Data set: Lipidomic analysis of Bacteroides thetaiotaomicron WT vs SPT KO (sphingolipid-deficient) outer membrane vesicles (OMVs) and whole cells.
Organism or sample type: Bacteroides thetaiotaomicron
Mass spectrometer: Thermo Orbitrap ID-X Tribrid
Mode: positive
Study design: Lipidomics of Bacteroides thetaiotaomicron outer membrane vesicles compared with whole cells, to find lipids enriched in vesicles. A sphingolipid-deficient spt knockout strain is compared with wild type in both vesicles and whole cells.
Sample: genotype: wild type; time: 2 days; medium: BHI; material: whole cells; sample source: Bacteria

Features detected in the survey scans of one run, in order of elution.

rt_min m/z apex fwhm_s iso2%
8.16 791.922 7.2e4 9 -
8.16 761.426 6.9e4 2 -
8.16 730.547 6.4e4 4 -
8.16 915.403 6.2e4 11 -
8.16 766.438 6.0e4 4 -
8.16 1049.214 5.2e4 3 -
8.17 708.988 2.5e5 3 -
8.17 1051.720 1.5e5 3 -
8.17 1040.730 1.4e5 5 -
8.17 1364.991 9.4e4 2 -
8.17 1383.963 8.6e4 3 -
8.17 458.348 7.0e4 13 -
8.17 465.686 6.7e4 3 -
8.17 1049.685 6.5e4 2 -
8.17 1402.938 6.0e4 4 -
8.17 1097.206 5.4e4 2 -
8.18 1379.020 1.4e5 2 38
8.18 552.535 1.4e5 3 -
8.18 681.578 1.4e5 4 -
8.18 1029.738 1.3e5 4 -
8.18 1062.712 1.2e5 3 -
8.18 1373.475 1.0e5 2 -
8.18 726.973 9.6e4 3 -
8.18 716.970 9.4e4 3 -
8.18 753.973 9.1e4 3 -
8.18 1059.703 7.9e4 3 -
8.18 738.415 7.4e4 3 -
8.18 1065.719 7.3e4 2 -
8.18 784.958 7.2e4 3 -
8.18 1044.239 6.8e4 3 -
8.18 1405.444 6.6e4 3 -
8.18 1395.457 6.1e4 2 -
8.18 1055.763 6.0e4 2 -
8.18 731.501 3.2e5 3 -
8.18 777.507 2.5e5 3 -
8.18 799.489 2.3e5 3 -
8.18 719.979 1.9e5 3 -
8.18 737.518 1.9e5 5 -
8.18 737.964 1.7e5 3 -
8.18 791.523 9.7e4 3 -
8.18 861.459 8.6e4 3 -
8.18 698.473 8.5e4 6 -
8.18 712.528 8.0e4 2 -
8.18 724.020 7.7e4 2 -
8.18 875.475 7.1e4 3 -
8.18 813.505 6.8e4 5 -
8.18 867.476 6.2e4 3 -
8.19 246.206 5.9e4 12 -
8.20 677.495 3.1e5 7 -
8.20 590.512 1.3e5 3 -
8.20 592.425 1.2e5 2 -
8.21 642.542 3.2e5 3 -
8.21 806.397 1.9e5 10 -
8.21 754.418 1.4e5 5 -
8.21 1047.177 1.2e5 3 -
8.21 1100.159 7.6e4 7 -
8.21 628.459 7.4e4 3 -
8.21 682.581 6.7e4 3 -
8.22 1217.962 3.6e5 2 31
8.22 739.440 2.8e5 5 -
8.22 1391.414 1.9e5 3 -
8.22 874.384 1.7e5 12 -
8.22 370.696 1.6e5 5 -
8.22 1353.953 1.6e5 3 -
8.22 1239.943 1.4e5 2 -
8.22 1310.982 1.3e5 2 -
8.22 507.441 1.2e5 5 -
8.22 809.406 9.6e4 4 -
8.22 1051.689 9.6e4 3 -
8.22 746.449 6.8e4 4 -
8.22 312.253 6.6e4 3 -
8.22 1387.906 3.2e5 3 45
8.22 846.412 2.6e5 10 -
8.22 765.434 2.5e5 5 -
8.22 702.940 2.5e5 2 -
8.22 777.434 2.4e5 2 -
8.22 1372.437 2.2e5 3 -
8.22 1029.205 2.1e5 3 -
8.22 1379.923 1.9e5 3 -
8.22 1040.196 1.9e5 3 -
8.22 1406.391 1.9e5 2 -
8.22 743.440 1.8e5 3 -
8.22 1401.902 1.6e5 2 -
8.22 697.955 1.5e5 2 -
8.22 1079.164 1.4e5 4 -
8.22 1018.213 1.3e5 2 -
8.22 1348.285 1.2e5 2 -
8.22 1082.174 1.2e5 3 -
8.22 393.699 1.1e5 6 -
8.22 775.412 1.0e5 6 -
8.22 1088.162 1.0e5 3 -
8.22 1044.188 9.8e4 3 -
8.22 1450.890 9.5e4 2 -
8.22 760.396 9.0e4 6 -
8.22 752.543 8.7e4 2 -
8.22 351.723 8.1e4 3 -
8.22 822.405 7.7e4 3 -
8.22 1118.145 7.6e4 3 -
8.22 1354.942 7.1e4 5 -
8.22 773.936 5.8e4 6 -
